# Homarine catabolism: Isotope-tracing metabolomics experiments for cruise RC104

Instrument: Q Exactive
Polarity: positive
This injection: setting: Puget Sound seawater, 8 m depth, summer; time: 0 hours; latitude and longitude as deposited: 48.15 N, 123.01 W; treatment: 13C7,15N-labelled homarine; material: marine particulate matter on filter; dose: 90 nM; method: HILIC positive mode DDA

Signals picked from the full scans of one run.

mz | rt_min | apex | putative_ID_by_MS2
146.117 | 8.88 | 6.3e5 | C7H16NO2+
168.069 | 8.88 | 2.2e5 |
153.054 | 8.88 | 4.7e4 |
236.149 | 8.90 | 1.4e6 |
165.058 | 8.90 | 1.9e5 |
197.114 | 8.90 | 7.4e4 |
158.154 | 8.92 | 1.6e5 |
121.032 | 8.95 | 7.1e6 | C4H9O2S+
122.035 | 8.97 | 3.1e5 |
165.058 | 8.97 | 2.5e5 |
122.031 | 8.97 | 5.4e4 |
180.102 | 9.02 | 5.3e5 | C10H14NO2+
129.102 | 9.02 | 6.4e4 |
189.123 | 9.03 | 4.1e5 | C8H17N2O3+
130.050 | 9.03 | 6.9e4 |
160.097 | 9.05 | 1.9e6 |
166.086 | 9.05 | 1.7e5 |
299.160 | 9.05 | 5.4e4 | C14H23N2O5+
159.076 | 9.05 | 4.9e4 |
228.134 | 9.15 | 6.8e4 |
139.018 | 9.19 | 6.4e5 |
166.064 | 9.19 | 4.6e5 |
130.086 | 9.19 | 6.3e4 | C6H12NO2+
198.124 | 9.24 | 4.9e4 |
82.014 | 9.26 | 9.2e4 |
146.081 | 9.31 | 3.4e5 |
97.992 | 9.31 | 2.6e5 |
181.031 | 9.31 | 1.5e5 |
161.092 | 9.31 | 1.0e5 |
100.025 | 9.31 | 6.0e4 |
313.000 | 9.31 | 4.6e4 |
141.051 | 9.33 | 8.6e5 |
124.041 | 9.33 | 5.4e5 |
155.081 | 9.36 | 7.2e6 | C7H11N2O2+
82.014 | 9.38 | 1.0e5 |
156.079 | 9.38 | 5.5e4 |
146.117 | 9.47 | 5.3e5 | C7H16NO2+
167.047 | 9.47 | 5.5e4 |
158.118 | 9.49 | 2.1e5 |
192.123 | 9.49 | 4.7e4 |
182.024 | 9.49 | 4.7e4 |
116.071 | 9.52 | 6.2e6 |
70.066 | 9.54 | 4.1e5 |
117.074 | 9.54 | 3.4e5 |
106.087 | 9.56 | 3.1e5 | C4H11NO2 [M+H]+
315.155 | 9.56 | 4.6e4 |
82.014 | 9.58 | 7.3e4 |
198.089 | 9.65 | 1.1e5 |
194.085 | 9.65 | 6.7e4 |
246.097 | 9.67 | 9.6e4 | C10H16NO6+
144.102 | 9.72 | 2.4e6 |
152.071 | 9.72 | 2.3e5 |
134.081 | 9.77 | 5.7e5 | C5H12NO3+
182.094 | 9.82 | 6.1e4 |
142.086 | 9.84 | 3.0e5 |
62.061 | 9.86 | 1.1e5 |
245.186 | 9.86 | 7.7e4 | C12H25N2O3+
757.016 | 9.86 | 4.3e4 |
145.061 | 9.89 | 2.1e5 |
132.102 | 9.93 | 3.1e7 | C6H14NO2+
143.081 | 9.93 | 9.1e5 |
166.086 | 9.93 | 3.7e5 |
133.099 | 9.93 | 1.1e5 |
131.710 | 9.93 | 5.2e4 |
132.496 | 9.93 | 4.6e4 |
124.042 | 9.95 | 2.5e5 |
155.010 | 9.97 | 5.3e4 |
160.097 | 10.02 | 9.8e5 | C7H14NO3+
124.041 | 10.02 | 2.6e5 |
173.092 | 10.02 | 9.3e4 |
190.144 | 10.04 | 6.8e4 | C9H20NO3+
148.043 | 10.06 | 8.4e4 |
137.051 | 10.08 | 1.5e5 |
134.642 | 10.14 | 1.5e5 |
135.454 | 10.14 | 1.3e5 |
135.130 | 10.14 | 6.1e4 |
179.074 | 10.18 | 9.6e4 |
73.029 | 10.18 | 5.0e4 |
114.055 | 10.18 | 4.9e4 |
718.022 | 10.18 | 4.3e4 |
135.047 | 10.21 | 9.5e7 |
136.047 | 10.21 | 7.6e5 |
63.027 | 10.21 | 2.2e5 |
182.081 | 10.21 | 1.7e5 |
135.453 | 10.21 | 8.8e4 |
223.063 | 10.21 | 6.6e4 |
115.557 | 10.21 | 4.3e4 |
162.112 | 10.23 | 2.7e6 | C7H16NO3+
707.075 | 10.23 | 3.1e5 |
160.133 | 10.23 | 2.2e5 |
873.075 | 10.23 | 8.4e4 |
393.050 | 10.23 | 7.9e4 |
716.060 | 10.24 | 2.1e5 |
718.057 | 10.24 | 1.0e5 |
871.077 | 10.24 | 6.8e4 |
556.054 | 10.27 | 7.7e4 |
605.062 | 10.27 | 7.3e4 |
135.018 | 10.27 | 7.0e4 |
135.077 | 10.27 | 6.6e4 |
169.028 | 10.27 | 6.1e4 |
395.047 | 10.27 | 4.5e4 |
146.117 | 10.29 | 4.5e6 | C7H16NO2+
446.053 | 10.29 | 1.5e5 |
723.052 | 10.29 | 5.1e4 |
174.112 | 10.29 | 4.6e4 |
156.977 | 10.29 | 4.5e4 |
418.553 | 10.29 | 4.4e4 |
336.053 | 10.31 | 1.8e5 |
550.063 | 10.31 | 1.1e5 |
874.073 | 10.31 | 1.1e5 |
181.037 | 10.31 | 1.0e5 |
499.056 | 10.31 | 8.6e4 |
60.045 | 10.31 | 7.7e4 |
497.059 | 10.31 | 6.8e4 |
88.064 | 10.31 | 6.4e4 |
102.128 | 10.31 | 5.4e4 |
177.043 | 10.33 | 3.0e5 |
179.040 | 10.33 | 2.9e5 |
554.057 | 10.33 | 2.6e5 |
552.060 | 10.33 | 2.4e5 |
444.056 | 10.33 | 1.2e5 |
207.983 | 10.33 | 1.1e5 |
285.047 | 10.33 | 1.0e5 |
287.044 | 10.33 | 6.3e4 |
129.066 | 10.35 | 1.8e7 |
713.066 | 10.35 | 3.1e6 |
711.069 | 10.35 | 2.6e6 |
717.061 | 10.35 | 1.4e6 |
709.072 | 10.35 | 1.3e6 |
130.069 | 10.35 | 9.9e5 |
719.058 | 10.35 | 6.3e5 |
161.092 | 10.35 | 3.2e5 |
340.047 | 10.35 | 3.2e5 |
100.040 | 10.35 | 1.9e5 |
342.044 | 10.35 | 1.5e5 |
130.063 | 10.35 | 1.3e5 |
607.060 | 10.35 | 9.6e4 |
606.061 | 10.35 | 7.6e4 |
283.050 | 10.35 | 6.5e4 |
501.054 | 10.35 | 5.7e4 |
442.059 | 10.35 | 4.9e4 |
557.052 | 10.35 | 4.6e4 |
553.058 | 10.37 | 2.8e5 |
154.980 | 10.37 | 2.1e5 |
84.064 | 10.37 | 1.8e5 |
872.076 | 10.37 | 9.4e4 |
135.454 | 10.37 | 6.0e4 |
221.957 | 10.37 | 5.7e4 |
236.149 | 10.39 | 4.5e6 | C10H22NO5+
338.050 | 10.39 | 3.7e5 |
448.050 | 10.39 | 9.1e4 |
219.960 | 10.39 | 8.8e4 |
391.053 | 10.39 | 8.6e4 |
164.960 | 10.42 | 1.0e5 |
551.061 | 10.44 | 1.8e5 |
137.052 | 10.44 | 1.6e5 |
209.981 | 10.46 | 5.0e4 |
187.108 | 10.48 | 1.5e6 |
122.097 | 10.50 | 5.9e5 |
339.048 | 10.50 | 5.6e4 |
168.954 | 10.50 | 4.3e4 |
141.006 | 10.57 | 2.3e5 |
144.065 | 10.57 | 1.2e5 |
213.098 | 10.57 | 6.9e4 |
98.060 | 10.57 | 6.0e4 |
272.134 | 10.59 | 2.8e5 |
255.107 | 10.59 | 7.5e4 | C9H19O8+
195.076 | 10.61 | 2.6e5 |
122.097 | 10.63 | 5.7e5 |
185.980 | 10.66 | 4.6e4 |
329.134 | 10.68 | 4.9e4 |
194.010 | 10.73 | 7.5e5 |
111.092 | 10.73 | 2.2e5 |
156.032 | 10.73 | 1.7e5 |
114.559 | 10.73 | 1.7e5 |
198.004 | 10.73 | 1.4e5 |
90.055 | 10.75 | 1.5e5 |
190.107 | 10.80 | 3.6e5 | C8H16NO4+
204.123 | 10.80 | 8.9e4 | C9H18NO4+
141.000 | 10.80 | 6.1e4 |
247.058 | 10.82 | 2.3e5 |
289.139 | 10.82 | 1.4e5 |
170.994 | 10.82 | 1.4e5 |
183.983 | 10.82 | 1.1e5 |
166.957 | 10.82 | 1.1e5 |
205.986 | 10.82 | 9.9e4 |
85.077 | 10.84 | 1.8e5 |
209.987 | 10.84 | 1.2e5 |
181.986 | 10.84 | 1.0e5 |
176.128 | 10.87 | 1.4e6 | C8H18NO3+
152.983 | 10.87 | 2.7e5 |
211.984 | 10.87 | 7.6e4 |
162.076 | 10.89 | 4.2e5 |
167.093 | 10.89 | 5.7e4 |
168.090 | 10.89 | 4.7e4 |
169.093 | 10.91 | 1.8e5 |
170.010 | 10.91 | 5.6e4 |
347.145 | 10.93 | 1.4e5 | Porphyra-334, C14H22N2O8 [M+H]+
164.092 | 10.93 | 1.1e5 |
168.961 | 10.93 | 6.8e4 |
